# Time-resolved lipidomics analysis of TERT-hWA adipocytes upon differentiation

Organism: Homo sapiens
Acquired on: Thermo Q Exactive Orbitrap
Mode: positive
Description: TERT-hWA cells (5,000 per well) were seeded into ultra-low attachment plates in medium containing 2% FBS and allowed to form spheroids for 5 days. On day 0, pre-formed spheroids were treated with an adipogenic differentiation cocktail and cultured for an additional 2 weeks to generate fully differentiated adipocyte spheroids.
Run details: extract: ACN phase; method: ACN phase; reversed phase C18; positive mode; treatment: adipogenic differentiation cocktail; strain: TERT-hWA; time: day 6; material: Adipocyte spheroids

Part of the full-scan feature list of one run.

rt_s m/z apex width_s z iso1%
1879 346.0319 6.0e4 66 - -
1879 586.4532 4.9e4 16 - -
1879 286.2743 4.7e4 37 - -
1881 267.2319 7.2e4 387 - -
1881 265.1049 6.6e4 111 - -
1881 688.5213 5.5e4 32 - -
1881 304.2123 5.4e4 35 - -
1881 316.2120 5.4e4 77 - -
1881 568.3246 5.2e4 56 - -
1881 307.3040 4.8e4 45 - -
1884 265.1800 1.2e5 640 - -
1884 365.1936 6.5e4 42 - -
1884 672.5261 6.5e4 127 - -
1884 468.8727 5.3e4 21 - -
1887 326.2689 1.0e5 611 - -
1887 283.2260 8.4e4 938 - -
1887 330.2640 6.0e4 98 - -
1889 311.2947 6.1e4 29 - -
1889 374.0634 5.9e4 64 - -
1889 463.1315 5.8e4 162 - -
1889 470.8125 5.4e4 42 - -
1892 548.8290 1.1e5 233 - -
1892 750.5592 8.6e4 629 - -
1892 448.3507 7.6e4 69 - -
1892 268.1991 6.3e4 66 - -
1892 832.2416 5.6e4 178 - -
1895 251.1263 1.4e5 744 - -
1895 299.2583 9.2e4 741 - -
1895 684.8038 7.9e4 159 - -
1895 563.8221 5.6e4 114 - -
1897 477.3330 5.8e4 66 - -
1900 480.8412 1.4e5 286 - -
1900 337.2350 9.4e4 1090 - -
1903 344.2279 1.2e5 1053 - -
1903 281.1363 1.0e5 715 - -
1903 468.8155 6.9e4 1091 - -
1903 276.1446 6.9e4 379 - -
1903 497.3980 6.8e4 56 - -
1903 372.0662 5.9e4 40 - -
1903 367.2103 5.8e4 32 - -
1903 400.8847 5.7e4 29 - -
1903 659.5138 5.2e4 35 - -
1903 538.8004 5.1e4 11 - -
1905 320.2070 1.0e5 637 - -
1905 285.1692 7.6e4 752 - -
1908 441.2105 7.5e4 225 - -
1908 588.5528 7.1e4 119 - -
1908 536.8035 7.0e4 80 - -
1908 267.2686 5.3e4 64 - -
1908 300.2536 5.2e4 37 - -
1911 534.8632 1.4e5 441 - -
1911 323.1468 1.2e5 805 - -
1911 253.1418 1.2e5 887 - -
1911 385.1840 1.2e5 664 - -
1911 297.1312 1.2e5 653 - -
1911 348.2020 6.5e4 61 - -
1911 427.2460 5.7e4 40 - -
1913 284.9935 1.4e5 542 - -
1913 362.2166 1.3e5 815 - -
1913 365.1936 5.6e4 64 - -
1913 493.8945 5.2e4 29 - -
1913 371.1013 4.8e4 24 - -
1916 399.2001 8.1e4 858 - -
1916 307.1519 5.8e4 50 - -
1916 252.0506 5.7e4 61 - -
1916 545.8938 5.5e4 21 - -
1919 325.1994 9.3e4 707 - -
1919 616.8162 9.3e4 268 - -
1919 341.1944 7.7e4 808 - -
1919 498.4007 6.4e4 34 - -
1919 410.9402 5.8e4 53 - -
1919 439.8724 5.7e4 45 - -
1919 305.1722 5.3e4 32 - -
1919 601.4719 5.2e4 34 - -
1919 830.8079 4.8e4 35 - -
1921 335.1748 1.0e5 273 - -
1921 260.1940 9.7e4 558 - -
1921 277.1779 7.8e4 914 - -
1921 555.4662 7.4e4 194 - -
1921 334.2951 5.9e4 61 - -
1921 369.2976 5.7e4 64 - -
1924 614.8193 1.4e5 220 - -
1924 325.1626 1.3e5 839 - -
1924 369.1889 1.2e5 733 - -
1924 750.7940 9.3e4 191 - -
1924 278.1316 9.0e4 603 - -
1924 777.8127 7.4e4 167 - -
1924 295.1899 7.1e4 45 - -
1924 279.1940 5.9e4 48 - -
1924 439.2308 4.7e4 19 - -
1927 571.4617 1.1e5 858 - -
1927 351.3303 1.0e5 807 - -
1927 300.1809 6.9e4 50 - -
1927 456.2301 6.6e4 48 - -
1927 738.8256 6.1e4 50 - -
1927 319.2845 6.0e4 29 - -
1927 291.1568 5.2e4 45 - -
1929 309.1676 9.2e4 805 - -
1929 292.1757 5.1e4 27 - -
1932 295.1518 1.2e5 842 - -
1932 367.1731 9.7e4 738 - -
1932 385.1541 9.5e4 765 - -
1932 470.8124 5.9e4 27 - -
1932 646.4600 5.7e4 35 - -
1934 385.2353 1.0e5 901 - -
1934 709.8256 8.7e4 215 - -
1934 562.5204 7.4e4 56 - -
1934 279.1209 7.4e4 691 - -
1934 305.2454 7.1e4 112 - -
1934 420.2599 7.0e4 709 - -
1934 665.4612 6.3e4 45 - -
1934 339.1784 5.9e4 66 - -
1934 278.1601 5.5e4 24 - -
1934 359.8591 5.3e4 24 - -
1934 330.2641 5.1e4 32 - -
1937 268.2121 1.1e5 1056 - -
1937 352.9833 1.1e5 722 - -
1937 497.4249 8.9e4 874 - -
1937 303.2896 8.6e4 781 - -
1937 309.2838 7.0e4 138 - -
1937 560.5215 6.4e4 64 - -
1940 567.3217 1.5e5 973 - -
1940 381.1889 1.1e5 807 - -
1940 541.4510 8.5e4 167 - -
1940 480.1583 7.7e4 810 - -
1940 818.7811 7.0e4 114 - -
1940 344.0350 5.8e4 29 - -
1940 268.1992 5.7e4 32 - -
1940 272.2587 5.4e4 35 - -
1942 286.9075 1.2e5 1080 - -
1942 513.3716 8.6e4 829 - -
1942 298.2457 7.6e4 85 - -
1942 351.1781 7.4e4 520 - -
1942 258.1704 6.9e4 66 - -
1942 341.2671 5.6e4 21 - -
1945 283.1523 1.5e5 733 - -
1945 505.8635 1.4e5 1176 - -
1945 391.1075 1.3e5 901 - -
1945 309.1312 1.1e5 815 - -
1945 367.2099 6.2e4 24 - -
1945 628.1940 5.6e4 13 - -
1945 416.3741 5.0e4 19 - -
1948 267.1580 1.4e5 935 - -
1948 251.1635 1.1e5 768 - -
1948 641.8382 9.9e4 249 - -
1948 439.8724 5.3e4 13 - -
1950 262.0506 1.5e5 355 - -
1950 602.8505 1.0e5 297 - -
1950 301.1634 6.6e4 542 - -
1950 462.1470 6.5e4 22 - -
1953 311.2560 1.4e5 1230 - -
1953 488.9562 1.1e5 228 - -
1953 556.9440 7.0e4 165 - -
1953 624.9313 5.0e4 13 - -
1956 313.2355 1.5e5 236 - -
1956 1032.7724 1.5e5 11 - -
1956 762.8200 1.5e5 16 - -
1956 457.2774 1.4e5 24 - -
1956 787.8416 1.4e5 16 - -
1956 855.8281 1.3e5 11 - -
1956 277.9104 1.3e5 19 - -
1956 748.8546 1.3e5 24 - -
1956 830.8084 1.3e5 11 - -
1956 345.8978 1.2e5 13 - -
1956 413.8853 1.1e5 11 - -
1956 259.1527 1.1e5 347 - -
1956 399.3085 1.1e5 350 - -
1956 884.8304 1.1e5 13 - -
1956 355.2814 1.1e5 188 - -
1956 315.1785 1.1e5 725 - -
1956 816.8423 1.0e5 11 - -
1956 481.8733 9.6e4 11 - -
1956 898.7966 8.5e4 13 - -
1956 991.8016 7.7e4 11 - -
1956 429.3195 7.6e4 24 - -
1956 287.1471 7.3e4 19 - -
1956 413.3236 6.9e4 11 - -
1956 402.3583 6.6e4 13 - -
1956 952.8174 6.5e4 16 - -
1956 740.3381 5.0e4 13 - -
1958 257.1364 1.4e5 72 - -
1958 676.8577 1.4e5 11 - -
1958 847.3314 1.1e5 11 - -
1958 284.3314 1.1e5 21 - -
1958 271.1896 1.0e5 810 - -
1958 270.9780 8.9e4 13 - -
1958 331.2096 8.3e4 11 - -
1958 876.3114 8.2e4 8 - -
1958 1017.3015 5.8e4 11 - -
1958 1051.2926 5.5e4 11 - -
1961 914.8137 1.5e5 14 2 59
1961 807.8225 1.5e5 11 1 55
1961 948.8078 1.5e5 11 2 72
1961 909.8029 1.4e5 11 - -
1961 1084.7828 1.4e5 11 - -
1961 922.8009 1.4e5 11 1 60
1961 705.8424 1.4e5 11 - -
1961 980.7680 1.3e5 14 - -
1961 841.8160 1.2e5 14 - -
1961 358.2507 1.2e5 14 - -
1961 264.9286 1.2e5 16 - -
1961 346.0098 1.1e5 11 - -
1961 671.8481 1.1e5 11 1 63
1961 943.7969 1.1e5 11 - -
1961 359.2051 9.7e4 30 - -
1961 1011.7841 9.1e4 11 - -
1961 1048.7562 8.3e4 16 - -
1961 604.8666 7.4e4 8 - -
1961 399.1783 5.6e4 19 - -
1964 276.1920 1.4e5 11 - -
1964 252.1445 7.5e4 11 - -
1964 315.0844 5.3e4 19 - -
1964 287.0894 4.1e4 14 - -
1969 314.0979 4.4e4 16 - -
1969 724.7951 2.6e4 19 - -
1972 442.8705 8.7e4 22 - -
1972 374.8828 7.3e4 19 - -
1972 510.8582 7.1e4 16 - -
1972 578.8455 6.8e4 16 - -
1972 646.8328 5.5e4 14 - -
1972 714.8204 4.2e4 14 - -
1972 444.8657 3.2e4 16 - -
1972 512.8534 3.2e4 14 - -
1972 782.8092 3.1e4 14 - -
1972 580.8409 2.9e4 14 - -
1972 850.7965 2.8e4 11 - -
1972 376.8781 2.4e4 22 - -
1972 545.8969 1.9e4 11 - -
1972 860.7677 1.8e4 11 - -
1975 306.8952 9.1e4 22 - -
1975 308.8907 3.6e4 22 - -
1975 266.1016 2.5e4 30 - -
1975 573.8498 1.9e4 16 - -
1975 788.7639 1.7e4 11 - -
1975 832.8233 1.6e4 11 - -
1975 409.9218 1.6e4 22 - -
1975 890.7871 1.5e4 11 - -
1975 507.8612 1.4e4 14 - -
1975 575.8489 1.3e4 11 - -
1977 272.9451 1.0e5 41 1 14
1977 562.8189 3.9e4 25 - -
1977 618.8395 3.3e4 25 - -
1977 630.8064 3.1e4 22 - -
1977 628.8604 3.0e4 27 - -
1977 516.8150 2.4e4 25 - -
1977 754.8139 2.2e4 19 - -
1977 696.8473 2.2e4 22 - -
1977 584.8027 2.1e4 22 - -
1977 652.7901 2.0e4 19 - -
1977 303.8977 2.0e4 27 - -
1977 766.7802 2.0e4 19 - -
1977 439.8734 1.9e4 19 - -
1977 437.8753 1.9e4 19 - -
1977 371.8856 1.8e4 25 - -
1977 918.7400 1.6e4 11 - -
1977 496.8280 1.5e4 28 - -
1977 764.8345 1.4e4 16 - -
1977 341.9337 1.3e4 25 - -
1977 256.2642 1.0e4 88 - -
1980 646.7918 4.4e4 22 - -
1980 550.8523 3.6e4 27 - -
1980 714.7792 3.2e4 22 - -
1980 782.7655 3.0e4 19 - -
1980 380.8396 3.0e4 38 - -
1980 686.8265 2.5e4 25 - -
1980 312.8520 2.4e4 55 - -
1980 850.7526 2.3e4 16 - -
1980 698.7933 2.3e4 19 - -
1980 576.8462 1.9e4 27 - -
1980 822.8008 1.8e4 14 - -
1980 838.7791 1.3e4 22 - -
1980 370.8784 1.3e4 14 - -
1983 510.8162 7.6e4 30 - -
1983 578.8042 5.6e4 25 - -
1983 414.8779 4.8e4 33 - -
1983 482.8653 4.5e4 27 - -
1983 494.8307 4.1e4 25 - -
1983 448.8274 2.8e4 30 - -
1983 770.7926 1.9e4 25 - -
1983 458.8021 1.5e4 33 - -
1983 398.8917 1.5e4 25 - -
1983 636.7632 1.4e4 19 - -
1983 466.8793 1.3e4 19 - -
1983 720.7368 1.3e4 19 - -
1983 704.7511 1.2e4 19 - -
1983 594.7776 1.1e4 11 - -
1983 650.7906 1.1e4 44 - -
1983 330.9039 1.1e4 38 - -
1983 906.7650 1.0e4 11 - -
1983 828.7559 9.5e3 14 - -
1986 584.7615 2.0e4 30 - -
1986 652.7495 1.7e4 27 - -
1986 692.7823 1.6e4 28 - -
1986 386.7959 1.5e4 77 - -
1986 302.8918 1.5e4 33 - -
1986 760.7691 1.1e4 14 - -
1986 472.8365 1.1e4 16 - -
1986 718.7792 9.8e3 16 - -
1988 346.8895 5.9e4 44 1 18
1988 420.8342 2.8e4 33 - -
1988 454.7838 1.4e4 52 - -
1988 404.8487 1.2e4 33 - -
1988 776.7507 1.2e4 22 - -
1988 312.1662 1.1e4 55 - -
1988 522.7720 1.1e4 22 - -
1988 442.7777 7.7e3 25 - -
1991 646.7297 1.2e4 71 - -
1991 538.8789 1.1e4 27 - -
1994 278.9016 6.3e4 63 - -
1994 390.8142 1.5e4 55 - -
1994 470.8918 1.4e4 63 - -
1994 258.9302 1.3e4 57 - -
1994 428.7974 1.1e4 104 - -
1994 351.8549 1.0e4 63 - -
1994 280.8989 9.8e3 38 - -
1997 270.9717 2.9e4 68 - -
1997 472.7955 1.7e4 55 - -
1997 404.8081 1.1e4 41 - -
1997 377.8416 1.1e4 47 - -
1997 398.8137 1.1e4 14 - -
1997 714.7190 1.0e4 17 - -
1997 314.8475 1.0e4 36 - -
1997 282.1920 1.0e4 74 - -
1997 612.8239 1.0e4 57 - -
1997 688.6826 9.4e3 47 - -
1997 698.7356 9.0e3 22 - -
1997 354.8431 8.0e3 16 - -
1999 352.8459 4.2e4 49 - -
1999 330.8636 3.3e4 57 - -
1999 544.8344 1.4e4 76 - -
1999 285.8911 1.3e4 41 - -
1999 302.1602 8.6e3 66 - -
2002 476.8487 1.5e4 57 - -
2002 334.9156 1.4e4 60 - -
2002 482.8037 1.2e4 25 - -
2002 325.8970 1.1e4 90 - -
2002 251.9407 9.9e3 30 - -
2002 402.2499 9.8e3 22 - -
2002 464.2869 7.5e3 25 - -
2005 380.2653 8.4e3 36 - -
2008 660.6849 1.2e4 66 - -
2008 704.6485 1.1e4 63 - -
2008 442.8838 9.2e3 16 - -
2008 618.7782 8.4e3 36 - -
2008 377.8831 6.7e3 19 - -
2010 402.9034 1.9e4 90 - -
2010 624.7341 1.1e4 36 - -
2010 550.7873 1.0e4 88 - -
2010 283.8673 9.6e3 41 - -
2010 408.8595 9.3e3 36 - -
2010 328.1512 9.0e3 41 - -
2010 372.2389 8.1e3 22 - -
2010 420.9014 7.5e3 22 - -
2013 622.7385 1.4e4 77 - -
2013 634.7585 1.2e4 60 - -
2013 388.2344 1.0e4 85 - -
2013 381.8994 8.0e3 27 - -
2016 292.9428 1.3e4 74 - -
2016 491.3102 8.9e3 30 2 95
2016 720.6742 8.5e3 44 - -
2016 296.8749 8.3e3 25 - -
2019 370.8191 1.2e4 38 - -
2019 414.7760 9.7e3 36 - -
2019 341.8621 9.6e3 55 - -
2019 610.1860 8.7e3 22 - -
2019 252.9979 8.3e3 30 - -
2021 279.0330 1.5e4 93 - -
2021 638.7027 1.1e4 52 - -
2021 268.1916 1.1e4 33 - -
2024 578.6900 1.1e4 57 - -
2024 265.1441 1.0e4 36 - -
2024 260.0020 9.8e3 63 - -
2024 538.1646 9.6e3 44 - -
2024 329.8889 9.2e3 55 - -
2024 497.8324 9.1e3 19 - -
2024 342.2648 8.7e3 19 - -
2024 409.8493 8.3e3 35 - -
2024 428.7786 8.2e3 24 - -
2027 376.8212 1.1e4 30 - -
2027 307.2474 9.8e3 85 - -
2027 257.2118 8.9e3 27 - -
2027 344.0354 8.0e3 24 - -
2029 368.2653 1.2e4 57 - -
2029 636.7040 1.1e4 90 - -
2029 338.2181 1.0e4 55 - -
2029 374.2183 9.8e3 63 - -
2029 504.7467 9.1e3 44 - -
2032 379.9376 1.6e4 90 - -
2032 726.6314 1.2e4 60 - -
2032 446.7659 1.1e4 68 - -
2035 498.7833 1.4e4 66 - -
2035 416.9075 1.3e4 79 - -
2035 356.8493 1.0e4 49 - -
2035 702.7445 9.3e3 41 - -
2035 388.3430 8.8e3 16 - -
2035 476.3076 8.7e3 27 - -
2035 386.2547 8.6e3 25 - -
2035 389.9464 8.2e3 27 - -
2038 315.9087 1.1e4 68 - -
2038 556.7082 1.1e4 47 - -
